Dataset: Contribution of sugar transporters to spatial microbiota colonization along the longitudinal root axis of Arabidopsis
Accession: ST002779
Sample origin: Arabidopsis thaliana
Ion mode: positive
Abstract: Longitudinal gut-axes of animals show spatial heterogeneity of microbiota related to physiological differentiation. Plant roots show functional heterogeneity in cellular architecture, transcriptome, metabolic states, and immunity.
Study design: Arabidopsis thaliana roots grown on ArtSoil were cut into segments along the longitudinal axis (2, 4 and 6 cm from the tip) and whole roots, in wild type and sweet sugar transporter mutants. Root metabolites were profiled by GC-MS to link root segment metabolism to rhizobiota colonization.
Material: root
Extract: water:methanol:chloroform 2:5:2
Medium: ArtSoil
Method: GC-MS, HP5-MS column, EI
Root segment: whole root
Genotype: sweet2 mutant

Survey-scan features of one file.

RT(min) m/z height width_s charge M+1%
15.52 161.1 3.5e3 3 1 20
15.53 116.0 8.9e3 2 - -
15.53 118.0 3.2e3 3 - -
15.53 128.0 2.5e3 2 - -
15.53 361.2 8.8e3 2 1 36
15.53 156.0 2.7e3 2 - -
15.53 247.1 2.6e3 3 - -
15.54 286.2 8.2e3 2 1 31
15.55 157.0 1.3e4 2 1 18
15.55 102.0 3.7e3 3 - -
15.55 307.1 2.0e4 2 1 26
15.55 277.1 1.8e4 2 1 28
15.55 204.1 1.7e4 2 - -
15.55 129.0 1.7e4 2 - -
15.55 133.0 1.4e4 3 - -
15.55 191.1 1.4e4 2 1 20
15.55 221.1 1.3e4 4 1 24
15.55 435.2 1.1e4 2 1 36
15.55 229.1 1.1e4 2 - -
15.55 143.0 9.3e3 2 1 18
15.55 291.1 6.8e3 2 - -
15.55 130.0 5.8e3 3 - -
15.55 220.1 4.6e3 2 - -
15.55 230.1 3.4e3 4 - -
15.55 379.1 3.2e3 2 1 34
15.55 406.1 3.0e3 2 - -
15.55 169.0 2.9e3 2 - -
15.55 269.0 2.4e3 2 - -
15.55 359.1 1.6e4 2 1 37
15.55 433.2 1.5e4 2 1 39
15.55 331.2 1.1e4 2 1 30
15.55 245.1 5.9e3 2 - -
15.55 345.1 5.9e3 2 1 36
15.55 423.2 4.0e3 2 - -
15.55 231.1 3.6e3 2 - -
15.55 405.2 3.3e3 2 - -
15.55 407.2 3.0e3 2 1 41
15.55 406.2 2.9e3 2 - -
15.55 175.0 2.6e3 3 - -
15.55 265.0 2.2e3 2 1 31
15.57 297.1 3.6e3 3 1 31
15.58 270.2 5.2e3 2 - -
15.58 281.0 4.3e3 3 - -
15.58 295.1 4.6e3 3 - -
15.59 140.0 7.2e3 2 - -
15.60 246.1 3.8e3 1 - -
15.60 290.0 2.2e3 2 - -
15.63 115.0 6.0e3 2 - -
15.63 168.1 2.8e3 2 - -
15.63 67.1 1.9e4 2 - -
15.63 72.1 1.8e4 2 - -
15.63 171.1 1.8e4 2 - -
15.63 111.1 1.7e4 2 - -
15.63 229.1 1.7e4 2 - -
15.63 257.2 1.6e4 1 - -
15.63 84.1 1.6e4 2 - -
15.63 61.0 1.6e4 2 1 11
15.63 71.1 1.6e4 2 - -
15.63 105.0 1.6e4 2 1 15
15.63 89.0 1.4e4 2 - -
15.63 109.1 1.3e4 2 - -
15.63 85.1 1.2e4 2 - -
15.63 99.0 1.2e4 2 - -
15.63 299.2 1.1e4 2 1 27
15.63 70.1 1.0e4 2 - -
15.63 112.1 1.0e4 2 - -
15.63 227.1 1.0e4 2 1 22
15.63 173.1 9.9e3 2 - -
15.63 215.1 9.5e3 2 - -
15.63 188.1 9.3e3 2 - -
15.63 135.1 8.4e3 2 1 17
15.63 93.1 7.9e3 2 - -
15.63 283.2 7.9e3 2 1 28
15.63 241.1 7.4e3 2 1 28
15.63 213.1 7.2e3 2 - -
15.63 174.0 6.8e3 2 - -
15.63 199.1 6.6e3 2 - -
15.63 96.1 6.4e3 2 - -
15.63 154.1 5.9e3 2 - -
15.63 107.1 5.9e3 2 - -
15.63 68.1 5.6e3 2 - -
15.63 230.1 4.9e3 2 - -
15.63 255.2 4.9e3 2 - -
15.63 86.1 4.8e3 2 - -
15.63 123.0 4.8e3 2 - -
15.63 87.0 4.8e3 2 - -
15.63 182.1 4.3e3 2 - -
15.63 139.1 4.1e3 2 - -
15.63 311.2 3.8e3 2 - -
15.63 113.0 3.8e3 2 - -
15.63 155.0 3.7e3 2 - -
15.63 153.1 3.7e3 2 - -
15.63 110.0 3.0e3 2 - -
15.63 88.0 2.5e3 2 - -
15.63 167.1 2.3e3 2 - -
15.64 216.1 8.5e3 2 - -
15.64 157.0 8.0e3 2 - -
15.64 101.0 7.4e3 2 - -
15.64 172.0 7.4e3 2 - -
15.64 121.1 6.4e3 2 - -
15.64 82.1 5.7e3 2 - -
15.64 195.1 5.7e3 2 - -
15.64 125.1 5.4e3 2 - -
15.64 327.3 5.3e3 2 - -
15.64 91.0 4.6e3 2 - -
15.64 209.1 3.6e3 2 - -
15.64 80.0 3.0e3 3 - -
15.64 90.0 2.9e3 2 - -
15.64 275.1 2.9e3 2 1 30
15.64 141.0 2.6e3 2 - -
15.64 231.1 2.2e3 2 - -
15.64 361.2 6.8e3 2 1 38
15.64 258.1 5.0e3 2 - -
15.64 169.0 3.3e3 2 - -
15.64 331.1 4.4e3 2 - -
15.64 259.1 2.6e3 3 - -
15.70 321.1 2.7e3 2 - -
15.70 292.1 1.0e4 2 - -
15.70 293.1 3.6e3 2 - -
15.70 277.1 2.6e3 2 - -
15.70 333.1 1.2e4 2 1 29
15.70 305.1 9.5e3 2 1 35
15.70 205.1 9.0e3 4 - -
15.70 320.1 3.2e3 2 - -
15.70 359.1 2.3e3 2 1 29
15.71 319.1 8.4e3 2 - -
15.71 307.1 3.2e3 2 1 30
15.71 219.1 2.6e3 4 - -
15.71 318.1 2.4e3 2 - -
15.73 201.1 3.1e3 2 - -
15.73 234.0 9.4e3 2 1 18
15.73 264.1 5.2e3 2 1 30
15.73 206.0 5.3e3 2 - -
15.74 204.1 1.7e4 2 - -
15.74 220.1 4.0e3 2 - -
15.75 146.1 2.6e3 3 - -
15.79 232.0 2.7e3 2 - -
15.79 143.0 4.6e3 2 - -
15.79 144.0 4.2e3 2 - -
15.87 289.1 2.5e3 2 - -
15.88 221.0 5.0e3 2 1 21
15.88 155.0 3.0e3 2 - -
15.88 156.0 5.7e3 2 - -
15.88 354.1 4.5e3 1 - -
15.92 292.1 2.8e3 2 - -
15.92 333.1 5.2e3 2 1 34
15.93 116.0 5.0e3 3 - -
15.93 174.0 3.2e3 2 - -
15.94 72.0 4.0e3 9 - -
15.94 188.0 3.8e3 3 - -
15.94 100.0 1.6e4 3 - -
15.94 359.1 8.3e3 2 1 34
15.94 374.2 6.7e3 2 1 36
15.94 171.0 4.6e3 3 - -
15.94 173.0 4.4e3 2 - -
15.94 99.0 2.7e3 4 - -
15.94 101.0 6.3e3 3 - -
15.94 172.0 3.2e3 2 - -
15.94 175.0 2.2e3 3 - -
15.99 132.0 3.5e3 3 - -
16.00 142.0 2.9e3 2 - -
16.00 203.0 2.5e3 3 - -
16.00 216.0 2.4e3 2 - -
16.00 227.1 1.1e4 2 1 22
16.00 130.0 8.3e3 2 - -
16.00 186.0 7.0e3 2 - -
16.00 202.0 6.9e3 2 - -
16.00 257.1 6.1e3 2 - -
16.00 158.0 5.3e3 2 - -
16.00 233.1 4.9e3 2 1 28
16.00 213.0 4.7e3 2 - -
16.00 84.0 4.4e3 2 - -
16.00 232.1 4.2e3 2 - -
16.00 115.0 3.4e3 4 - -
16.00 128.0 3.3e3 2 - -
16.00 143.0 3.2e3 10 - -
16.00 170.0 2.9e3 2 - -
16.00 184.0 2.4e3 3 - -
16.00 143.9 2.3e3 2 - -
16.00 89.0 3.5e3 2 - -
16.00 102.0 3.0e3 2 - -
16.00 185.0 2.7e3 2 - -
16.01 383.2 6.8e3 2 1 31
16.01 156.0 2.6e3 3 - -
16.02 187.0 3.7e3 3 - -
16.03 437.2 2.6e3 10 - -
16.04 119.0 2.5e3 10 - -
16.04 219.1 9.3e3 2 - -
16.04 146.1 5.4e3 2 - -
16.04 118.0 2.1e3 3 - -
16.05 308.1 1.3e4 2 1 28
16.05 220.1 3.8e3 2 - -
16.06 323.1 2.8e3 3 - -
16.08 249.0 2.6e3 5 - -
16.09 319.1 7.1e3 5 1 36
16.09 307.1 4.2e3 5 - -
16.09 103.0 1.2e4 8 - -
16.09 322.1 4.8e3 5 - -
16.10 91.0 2.8e3 10 - -
16.10 157.0 2.7e3 9 - -
